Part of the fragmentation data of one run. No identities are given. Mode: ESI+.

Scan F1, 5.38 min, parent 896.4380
Tall: [896.4465]
Medium: [661.8974 740.8567 760.7993 808.5228 855.4144 888.4567 889.4510 889.9442 893.4684]

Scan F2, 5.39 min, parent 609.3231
Tall: [136.0784 143.0827 188.1047 216.0959 242.1493 253.1188 254.1253 522.7726]
Medium: [353.2159 481.2736]

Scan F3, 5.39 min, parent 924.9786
Tall: [922.0079 923.0155 924.9769]
Medium: [216.0992 253.1197 475.2118 777.9078 778.4296 868.4552 913.4791]

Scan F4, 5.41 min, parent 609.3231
Tall: [136.0774 171.0783 188.1041 216.1015 253.1165 481.2704]
Medium: [143.0837 482.2684 522.7775 523.2851]

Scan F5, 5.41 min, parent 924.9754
Tall: [922.0080 923.0089]
Medium: [253.1194 778.4207 924.9739]
Short: [453.2355 816.4178 868.4421 879.9532 913.4717]

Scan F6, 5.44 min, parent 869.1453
Tall: [86.1001 260.1057 345.1989 373.1882 618.2574 703.3660 716.9001 747.4324 775.4350 805.1385]

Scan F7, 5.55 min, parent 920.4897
Tall: [216.0965 267.1338 730.4092 777.9165 778.9211 787.4225 868.4549 868.9611 869.4478 920.4852]

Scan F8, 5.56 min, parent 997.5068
Tall: [253.1202 363.1602 364.1785 851.9601 864.4711 941.9746 986.5051 987.0090 987.4855 997.5111]

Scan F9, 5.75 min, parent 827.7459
Tall: [136.0770 253.1183 717.3265 752.3333]
Medium: [254.1222 334.1823 480.3098 667.7798 716.8137 809.3764]

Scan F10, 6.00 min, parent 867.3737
Tall: [453.1646 454.1666]
Medium: [245.1804 274.1362 425.2916 437.1851 455.1629 605.5352 822.3903]
Short: [415.2126]

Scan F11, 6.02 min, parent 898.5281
Tall: [437.1933 438.1946 484.3216]
Medium: [211.1539 229.2283 339.2977 485.3217 675.3712 811.0613 848.9657]

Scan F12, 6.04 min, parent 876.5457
Tall: [282.2816 437.1920 444.3311 462.3434 463.3384]
Medium: [264.2710 300.2895 438.1958 445.3256 484.3238]

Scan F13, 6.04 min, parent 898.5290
Tall: [437.1895 438.1991 484.3253]
Medium: [101.0737 119.0992 137.0812 209.0773 351.0242 485.3272 878.3123]

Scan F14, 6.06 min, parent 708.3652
Tall: [184.0751 223.0210 437.1900 438.1963 438.2904]
Medium: [268.2308 275.0444 324.0693 326.0679 537.3607]

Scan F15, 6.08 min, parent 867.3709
Tall: [453.1656 454.1678]
Medium: [455.1659]
Short: [437.1930 456.1706]

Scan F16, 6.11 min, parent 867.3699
Tall: [453.1667 454.1676]
Medium: [455.1683]
Short: [244.1379 437.1900 605.5540]

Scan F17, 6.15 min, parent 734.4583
Tall: [437.1914 438.1973]
Medium: [184.0755 280.2642]
Short: [136.0736 149.0777 163.1501 339.2904 439.1926 511.7284]

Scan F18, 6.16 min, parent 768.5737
Tall: [184.0736]
Medium: [110.0854 184.1415 311.2522 437.1827 437.2588 438.1862 445.2444 627.5275 628.5273]

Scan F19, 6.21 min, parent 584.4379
Tall: [129.1045 186.1228 260.1970 584.4326]
Medium: [132.0864 187.1249 245.1415 317.2195 453.3469 471.3580]

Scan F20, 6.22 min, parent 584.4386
Tall: [129.1042 186.1219]
Medium: [110.0725 211.2067 253.1314 254.1409 260.2014 317.2169 318.1631 345.2003]

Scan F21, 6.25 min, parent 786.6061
Tall: [184.0756 603.5322 605.5491]
Medium: [185.0744 339.2870 786.6008]
Short: [341.2990 352.2780 361.2740 606.5526]

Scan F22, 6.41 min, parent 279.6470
Tall: [104.1080 125.0010 166.9800 184.0717 190.9636 210.9640 216.9758 228.9847 240.0971 257.1035]

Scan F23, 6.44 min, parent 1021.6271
Tall: [184.0741 520.3377 521.3434 524.2732]
Medium: [361.2733 362.2885 522.3375 525.2775 544.3386 566.3175]

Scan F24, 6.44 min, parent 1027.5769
Tall: [184.0755 361.2728 385.2751 502.2884 524.2737 525.2687 526.2916 527.2934]
Medium: [362.2843 503.2918]

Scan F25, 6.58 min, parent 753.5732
Tall: [313.2728 314.2764]
Medium: [282.2798 361.2743 454.2937]
Short: [283.2809 363.2862 382.2715 389.3071]

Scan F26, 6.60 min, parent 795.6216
Tall: [184.0743 496.3385]
Medium: [497.3409]
Short: [185.0779 478.3292 498.3447]

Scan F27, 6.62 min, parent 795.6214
Tall: [184.0744 496.3390]
Medium: [497.3423]
Short: [185.0771 478.3286 498.3415 606.5496 607.5555]

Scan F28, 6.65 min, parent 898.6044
Tall: [282.2793 283.2805]
Medium: [252.2699 300.2892]
Short: [104.1075 253.2764 264.2709 301.3067 438.2909 639.5307]

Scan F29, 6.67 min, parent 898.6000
Tall: [282.2814]
Medium: [283.2852 300.2950 320.1532 339.2874 340.2932 349.1871 412.7430 539.2393 577.8175]

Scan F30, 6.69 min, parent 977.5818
Tall: [313.2735 436.2816 454.2902]
Medium: [314.2752 339.2893 340.2890 455.2912 524.2933]
Short: [393.2389 496.3335]

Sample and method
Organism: Homo sapiens
MS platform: maXis
Preparation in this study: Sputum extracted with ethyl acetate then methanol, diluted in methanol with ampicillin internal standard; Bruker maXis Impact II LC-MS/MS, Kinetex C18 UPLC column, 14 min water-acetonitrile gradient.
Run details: clinical group: cystic fibrosis; extract: ethyl acetate and methanol; method: Bruker maXis Impact II, C18 reversed-phase LC-MS/MS; material: sputum
Dataset: Longitudinal CF Sputum Samples
Repository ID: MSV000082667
